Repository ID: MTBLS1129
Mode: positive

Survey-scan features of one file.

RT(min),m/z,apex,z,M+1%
7.58,813.682,4.3e3,1,56
7.58,163.148,4.2e3,-,-
7.58,147.116,4.1e3,-,-
7.58,137.131,4.0e3,-,-
7.58,429.156,3.9e3,-,-
7.58,145.100,3.9e3,-,-
7.58,443.118,3.8e3,1,31
7.58,119.084,3.8e3,-,-
7.58,609.487,3.7e3,1,40
7.58,653.436,3.5e3,1,52
7.58,834.595,3.1e3,-,-
7.58,173.133,3.0e3,-,-
7.58,766.567,3.0e3,-,-
7.59,417.198,1.9e4,1,20
7.59,768.585,1.5e4,1,39
7.59,786.598,1.3e4,1,39
7.59,605.549,1.2e4,1,44
7.59,245.224,8.3e3,-,-
7.59,135.115,6.9e3,-,-
7.59,756.548,6.4e3,-,-
7.59,171.115,6.1e3,-,-
7.59,794.598,4.8e3,1,42
7.59,796.579,4.8e3,1,39
7.59,129.069,4.0e3,-,-
7.59,790.553,3.8e3,1,38
7.59,836.656,3.3e3,1,38
7.59,428.168,3.3e3,-,-
7.59,243.210,3.0e3,-,-
7.59,404.313,2.9e3,-,-
7.59,754.539,2.9e3,-,-
7.59,691.399,2.8e3,-,-
7.59,485.184,1.0e4,1,22
7.59,756.539,5.2e3,1,41
7.59,358.159,5.2e3,-,-
7.59,629.546,4.1e3,1,33
7.59,193.119,3.7e3,-,-
7.59,790.561,3.6e3,1,40
7.59,685.394,3.1e3,1,42
7.60,218.151,5.0e3,-,-
7.60,752.516,3.8e3,-,-
7.62,383.204,4.8e3,-,-
7.62,426.295,4.3e3,-,-
7.62,182.961,4.7e3,-,-
7.63,445.339,3.8e3,-,-
7.63,230.138,3.2e3,-,-
7.64,787.598,4.9e3,-,-
7.64,166.105,4.8e3,-,-
7.64,109.075,3.4e3,-,-
7.65,546.490,5.7e3,1,42
7.65,471.334,4.2e3,-,-
7.65,189.111,3.0e3,-,-
7.65,385.180,6.1e3,-,-
7.65,353.232,4.1e3,-,-
7.65,734.564,3.5e3,-,-
7.65,163.096,3.1e3,-,-
7.66,313.253,1.1e4,-,-
7.66,149.081,5.6e3,-,-
7.66,247.167,5.5e3,-,-
7.66,421.232,3.5e3,-,-
7.67,391.199,3.2e3,-,-
7.67,443.213,1.2e4,-,-
7.67,511.201,8.6e3,1,25
7.68,161.132,7.4e3,-,-
7.68,400.303,4.7e3,-,-
7.68,909.541,3.4e3,-,-
7.68,780.548,1.2e4,1,40
7.68,835.661,1.1e4,1,53
7.68,344.241,8.8e3,1,32
7.68,189.163,6.8e3,-,-
7.68,341.162,6.1e3,-,-
7.68,193.157,6.1e3,-,-
7.68,179.142,5.9e3,-,-
7.68,147.116,5.6e3,-,-
7.68,163.148,5.0e3,-,-
7.68,414.267,5.0e3,-,-
7.68,876.575,4.9e3,1,42
7.68,350.211,4.7e3,-,-
7.68,362.240,4.7e3,-,-
7.68,221.224,4.6e3,-,-
7.68,303.215,4.3e3,-,-
7.68,135.118,4.0e3,-,-
7.68,119.084,3.7e3,-,-
7.68,725.550,3.6e3,1,42
7.68,824.541,3.6e3,-,-
7.68,365.191,3.2e3,-,-
7.68,757.388,3.0e3,1,48
7.68,455.173,2.9e3,-,-
7.68,790.555,2.9e3,-,-
7.68,473.146,2.9e3,-,-
7.69,756.544,1.2e4,1,32
7.69,850.552,1.1e4,1,45
7.69,707.375,1.1e4,-,-
7.69,627.432,9.9e3,-,-
7.69,794.598,8.7e3,1,35
7.69,796.582,8.4e3,1,31
7.69,360.221,7.6e3,-,-
7.69,175.146,7.6e3,-,-
7.69,834.594,5.3e3,-,-
7.69,641.388,5.3e3,1,34
7.69,766.568,4.9e3,1,34
7.69,798.536,4.7e3,-,-
7.69,695.418,4.6e3,1,40
7.69,689.400,4.5e3,1,42
7.69,105.069,4.3e3,-,-
7.69,941.612,4.0e3,1,53
7.69,775.359,4.0e3,1,39
7.69,165.124,3.8e3,-,-
7.69,403.281,3.7e3,-,-
7.69,832.578,3.3e3,-,-
7.69,158.962,3.3e3,-,-
7.69,91.053,3.3e3,-,-
7.69,727.568,3.2e3,1,57
7.69,507.325,2.9e3,-,-
7.69,461.185,1.9e4,1,18
7.69,639.390,1.1e4,-,-
7.69,218.151,5.2e3,-,-
7.69,207.175,5.1e3,-,-
7.69,445.334,4.6e3,-,-
7.69,709.368,4.5e3,1,31
7.69,334.163,4.2e3,-,-
7.69,833.649,3.3e3,-,-
7.69,441.295,3.2e3,-,-
7.70,876.562,4.2e3,-,-
7.70,220.023,3.3e3,-,-
7.70,622.437,3.1e3,-,-
7.70,812.544,2.9e3,-,-
7.70,220.026,3.5e3,-,-
7.71,365.136,3.0e3,-,-
7.72,401.288,3.1e3,-,-
7.72,752.516,4.2e3,-,-
7.73,313.272,7.9e3,1,20
7.73,787.601,5.2e3,-,-
7.73,709.491,5.1e3,-,-
7.74,284.910,4.3e3,-,-
7.74,515.357,3.8e3,-,-
7.75,813.675,4.2e3,-,-
7.75,230.138,3.3e3,-,-
7.76,384.310,4.2e3,-,-
7.76,247.167,3.8e3,-,-
7.77,230.141,3.4e3,-,-
7.78,560.410,4.7e3,-,-
7.78,111.090,5.2e3,-,-
7.78,284.913,4.2e3,-,-
7.79,421.226,2.9e3,-,-
7.79,245.099,2.9e3,-,-
7.79,516.381,5.8e3,-,-
7.79,604.437,3.4e3,-,-
7.79,210.127,3.2e3,-,-
7.80,427.304,7.5e3,-,-
7.80,220.026,4.0e3,-,-
7.80,356.315,7.0e3,-,-
7.80,471.330,4.5e3,-,-
7.80,301.180,3.3e3,-,-
7.80,248.055,3.1e3,-,-
7.81,369.207,5.5e3,1,20
7.81,313.249,4.9e3,-,-
7.81,150.104,4.4e3,-,-
7.81,389.175,4.1e3,-,-
7.81,443.212,2.9e3,-,-
7.81,387.182,1.0e4,-,-
7.81,247.163,4.5e3,-,-
7.81,385.181,3.6e3,-,-
7.82,280.095,5.1e3,-,-
7.82,384.306,4.2e3,-,-
7.82,339.285,4.3e3,-,-
7.82,515.352,3.5e3,-,-
7.82,379.283,2.9e3,-,-
7.83,69.994,4.4e3,-,-
7.84,282.277,4.7e3,-,-
7.84,345.211,9.0e3,1,21
7.84,780.550,4.1e3,1,47
7.84,92.503,2.9e3,-,-
7.84,794.587,2.9e3,1,41
7.85,419.213,6.0e3,-,-
7.85,218.148,4.6e3,-,-
7.85,835.664,4.2e3,-,-
7.85,784.565,4.1e3,-,-
7.85,487.199,3.6e3,1,25
7.85,230.138,3.3e3,-,-
7.85,813.672,3.3e3,-,-
7.85,515.361,3.1e3,-,-
7.85,769.586,3.0e3,1,42
7.85,289.254,1.1e4,-,-
7.86,165.989,1.2e4,-,-
7.86,247.167,5.0e3,-,-
7.87,371.100,5.8e3,-,-
7.87,355.068,5.4e3,-,-
7.87,349.180,3.8e3,-,-
7.87,670.418,3.1e3,-,-
7.87,559.130,1.7e4,1,51
7.87,167.987,5.2e3,-,-
7.87,813.684,3.6e3,-,-
7.88,578.415,3.2e3,-,-
7.89,603.534,5.0e3,-,-
7.89,248.055,3.2e3,-,-
7.89,247.163,5.0e3,-,-
7.89,515.357,3.6e3,-,-
7.90,91.504,1.8e4,-,-
7.90,99.512,1.5e4,-,-
7.90,100.510,6.7e3,-,-
